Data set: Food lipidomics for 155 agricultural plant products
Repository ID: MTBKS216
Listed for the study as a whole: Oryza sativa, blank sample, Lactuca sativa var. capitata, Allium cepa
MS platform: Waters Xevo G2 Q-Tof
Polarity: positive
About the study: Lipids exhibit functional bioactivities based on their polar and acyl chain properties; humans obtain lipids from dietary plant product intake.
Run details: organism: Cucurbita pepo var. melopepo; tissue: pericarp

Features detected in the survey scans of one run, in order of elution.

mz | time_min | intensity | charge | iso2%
992.789 | 8.58 | 3.5e2 | - | -
695.586 | 8.58 | 2.7e2 | - | -
536.439 | 8.59 | 1.3e3 | - | -
994.862 | 8.59 | 7.7e2 | 1 | -
994.786 | 8.59 | 6.7e2 | - | -
756.552 | 8.59 | 6.6e2 | - | -
710.482 | 8.59 | 5.2e2 | 1 | -
878.799 | 8.59 | 4.2e2 | - | -
872.578 | 8.59 | 4.2e2 | - | -
879.754 | 8.60 | 8.9e2 | 1 | -
995.838 | 8.60 | 7.0e2 | - | -
167.032 | 8.60 | 4.7e2 | - | -
711.691 | 8.60 | 4.1e2 | - | -
912.812 | 8.60 | 4.0e2 | - | -
731.645 | 8.60 | 2.8e2 | - | -
959.819 | 8.61 | 4.1e2 | - | -
895.728 | 8.61 | 3.6e2 | 1 | -
941.821 | 8.62 | 7.8e2 | 1 | -
878.780 | 8.62 | 3.7e2 | - | -
712.672 | 8.62 | 2.8e2 | - | -
991.873 | 8.62 | 2.5e2 | - | -
695.460 | 8.63 | 3.4e2 | - | -
941.837 | 8.64 | 9.8e2 | - | -
890.757 | 8.64 | 3.3e2 | - | -
1123.958 | 8.64 | 2.8e2 | - | -
1021.835 | 8.65 | 5.5e2 | - | -
905.762 | 8.65 | 3.8e2 | - | -
883.793 | 8.66 | 6.4e2 | - | -
706.654 | 8.66 | 5.5e2 | 1 | -
712.690 | 8.66 | 4.1e2 | - | -
800.754 | 8.66 | 3.0e2 | - | -
895.550 | 8.66 | 2.5e2 | - | -
575.499 | 8.67 | 5.0e2 | - | -
778.544 | 8.67 | 2.9e2 | - | -
694.458 | 8.67 | 2.6e2 | - | -
862.787 | 8.69 | 1.4e3 | 1 | -
690.500 | 8.69 | 1.3e3 | - | -
732.661 | 8.69 | 9.0e2 | - | -
147.928 | 8.69 | 5.7e2 | - | -
203.179 | 8.69 | 5.3e2 | - | -
944.843 | 8.69 | 4.3e2 | - | -
190.960 | 8.69 | 4.3e2 | - | -
537.455 | 8.69 | 4.1e2 | - | -
1354.218 | 8.69 | 2.8e2 | - | -
712.492 | 8.71 | 7.5e2 | 1 | -
1369.129 | 8.71 | 5.8e2 | - | -
1366.204 | 8.71 | 5.8e2 | - | -
943.827 | 8.71 | 5.3e2 | - | -
279.158 | 8.71 | 5.0e2 | - | -
731.642 | 8.73 | 1.3e3 | 1 | -
688.496 | 8.73 | 1.1e3 | 1 | -
391.333 | 8.73 | 7.4e2 | - | -
939.829 | 8.73 | 4.8e2 | - | -
573.486 | 8.73 | 4.7e2 | - | -
297.258 | 8.73 | 3.9e2 | - | -
757.558 | 8.73 | 3.5e2 | - | -
929.846 | 8.73 | 3.5e2 | - | -
715.512 | 8.73 | 3.1e2 | - | -
950.833 | 8.73 | 2.8e2 | - | -
1346.171 | 8.75 | 7.3e2 | 1 | -
938.796 | 8.75 | 4.5e2 | - | -
938.844 | 8.75 | 3.4e2 | - | -
190.956 | 8.77 | 5.9e2 | - | -
964.807 | 8.77 | 5.7e2 | 1 | -
170.125 | 8.79 | 8.6e2 | - | -
929.809 | 8.79 | 4.3e2 | - | -
1020.814 | 8.79 | 3.8e2 | - | -
760.695 | 8.79 | 3.3e2 | - | -
968.838 | 8.79 | 5.7e2 | - | -
711.567 | 8.81 | 7.2e2 | - | -
714.674 | 8.81 | 4.5e2 | - | -
720.672 | 8.81 | 4.3e2 | - | -
967.844 | 8.81 | 3.7e2 | - | -
207.161 | 8.81 | 3.1e2 | - | -
1366.259 | 8.82 | 5.5e2 | - | -
816.744 | 8.82 | 5.0e2 | - | -
536.426 | 8.82 | 4.7e2 | - | -
1375.251 | 8.82 | 4.5e2 | - | -
892.795 | 8.82 | 2.8e2 | - | -
689.484 | 8.84 | 7.5e2 | - | -
714.508 | 8.84 | 6.0e2 | - | -
831.768 | 8.84 | 5.8e2 | - | -
727.675 | 8.84 | 4.2e2 | - | -
167.032 | 8.84 | 3.9e2 | - | -
393.339 | 8.84 | 3.6e2 | - | -
1373.264 | 8.84 | 2.9e2 | - | -
713.483 | 8.84 | 2.6e2 | - | -
695.450 | 8.86 | 3.6e2 | - | -
734.654 | 8.86 | 3.3e2 | - | -
139.126 | 8.86 | 2.4e2 | - | -
783.502 | 8.88 | 1.1e3 | 1 | -
688.476 | 8.88 | 7.6e2 | - | -
756.557 | 8.88 | 5.2e2 | - | -
191.073 | 8.88 | 4.6e2 | - | -
203.183 | 8.88 | 3.6e2 | - | -
219.211 | 8.88 | 3.1e2 | - | -
243.207 | 8.88 | 2.8e2 | - | -
734.671 | 8.90 | 1.0e3 | - | -
1373.199 | 8.90 | 9.8e2 | 1 | -
1350.207 | 8.90 | 7.7e2 | - | -
149.930 | 8.90 | 7.7e2 | - | -
784.522 | 8.90 | 6.3e2 | - | -
396.359 | 8.90 | 6.2e2 | - | -
299.271 | 8.90 | 5.7e2 | - | -
693.466 | 8.90 | 4.6e2 | - | -
881.760 | 8.90 | 4.5e2 | - | -
1394.239 | 8.90 | 4.2e2 | 1 | -
217.194 | 8.90 | 2.7e2 | - | -
782.503 | 8.92 | 7.0e2 | - | -
711.479 | 8.92 | 4.8e2 | - | -
338.343 | 8.92 | 2.8e2 | - | -
903.816 | 8.94 | 1.1e3 | - | -
713.562 | 8.94 | 7.4e2 | 1 | 45
750.675 | 8.94 | 2.9e2 | - | -
277.212 | 8.94 | 2.6e2 | - | -
279.090 | 8.96 | 4.4e2 | - | -
890.046 | 8.96 | 3.6e2 | - | -
715.431 | 8.96 | 3.2e2 | - | -
1352.246 | 8.96 | 2.7e2 | - | -
903.823 | 8.97 | 8.6e2 | - | -
147.928 | 8.97 | 5.9e2 | - | -
463.427 | 8.97 | 3.3e2 | - | -
783.478 | 8.97 | 2.6e2 | - | -
892.526 | 8.97 | 2.5e2 | - | -
994.884 | 8.98 | 6.4e2 | - | -
690.627 | 8.98 | 6.0e2 | - | -
857.779 | 8.98 | 4.1e2 | - | -
1003.800 | 8.98 | 3.3e2 | - | -
839.795 | 8.99 | 7.4e2 | - | -
881.622 | 8.99 | 6.4e2 | - | -
726.663 | 8.99 | 5.1e2 | - | -
882.615 | 8.99 | 3.7e2 | - | -
957.791 | 8.99 | 3.4e2 | - | -
285.250 | 8.99 | 3.1e2 | - | -
978.858 | 8.99 | 2.5e2 | - | -
838.780 | 9.00 | 8.6e2 | - | -
149.018 | 9.00 | 7.3e2 | - | -
795.706 | 9.00 | 5.8e2 | - | -
733.666 | 9.00 | 5.1e2 | - | -
894.538 | 9.00 | 3.9e2 | - | -
205.192 | 9.00 | 3.8e2 | - | -
285.255 | 9.00 | 3.5e2 | - | -
784.581 | 9.00 | 2.7e2 | - | -
399.392 | 9.01 | 6.7e2 | - | -
718.633 | 9.02 | 8.1e2 | - | -
562.538 | 9.02 | 5.9e2 | - | -
171.148 | 9.02 | 4.9e2 | - | -
882.600 | 9.02 | 2.7e2 | - | -
736.597 | 9.02 | 2.7e2 | - | -
636.662 | 9.02 | 5.5e2 | - | -
537.438 | 9.02 | 4.8e2 | - | -
792.739 | 9.02 | 3.8e2 | - | -
412.402 | 9.02 | 3.6e2 | - | -
994.868 | 9.02 | 3.5e2 | - | -
778.550 | 9.02 | 2.8e2 | - | -
871.572 | 9.03 | 7.2e2 | - | -
279.153 | 9.03 | 5.8e2 | - | -
941.842 | 9.03 | 3.8e2 | - | -
167.038 | 9.03 | 3.6e2 | - | -
906.858 | 9.03 | 2.9e2 | - | -
691.507 | 9.03 | 2.9e2 | - | -
710.472 | 9.03 | 8.3e2 | - | -
734.611 | 9.03 | 7.0e2 | 1 | -
905.833 | 9.03 | 6.5e2 | - | -
713.498 | 9.03 | 3.5e2 | - | -
671.464 | 9.03 | 3.4e2 | - | -
733.657 | 9.03 | 3.3e2 | - | -
393.348 | 9.03 | 3.1e2 | - | -
698.589 | 9.03 | 2.6e2 | - | -
757.569 | 9.03 | 2.6e2 | - | -
411.400 | 9.04 | 1.2e3 | - | -
940.828 | 9.04 | 4.0e2 | - | -
691.624 | 9.04 | 2.8e2 | - | -
156.109 | 9.04 | 2.4e2 | - | -
358.366 | 9.04 | 1.4e3 | - | -
864.802 | 9.04 | 7.3e2 | 1 | -
411.412 | 9.04 | 3.9e2 | - | -
427.379 | 9.04 | 3.1e2 | - | -
890.842 | 9.04 | 2.6e2 | - | -
880.636 | 9.04 | 2.6e2 | - | -
690.608 | 9.05 | 8.3e2 | - | -
411.394 | 9.05 | 7.4e2 | - | -
279.159 | 9.05 | 6.3e2 | - | -
1023.903 | 9.05 | 3.5e2 | - | -
697.592 | 9.05 | 2.9e2 | - | -
852.810 | 9.05 | 2.9e2 | - | -
130.052 | 9.05 | 2.8e2 | - | -
907.544 | 9.05 | 2.6e2 | - | -
795.679 | 9.05 | 2.4e2 | - | -
688.489 | 9.05 | 1.2e3 | - | -
536.438 | 9.05 | 8.0e2 | - | -
690.517 | 9.05 | 5.7e2 | - | -
199.170 | 9.05 | 4.5e2 | - | -
636.678 | 9.05 | 4.4e2 | - | -
757.541 | 9.05 | 3.4e2 | - | -
882.620 | 9.05 | 3.3e2 | - | -
718.652 | 9.05 | 4.9e2 | - | -
707.659 | 9.06 | 8.6e2 | 1 | -
756.550 | 9.06 | 6.5e2 | - | -
1023.840 | 9.06 | 5.1e2 | - | -
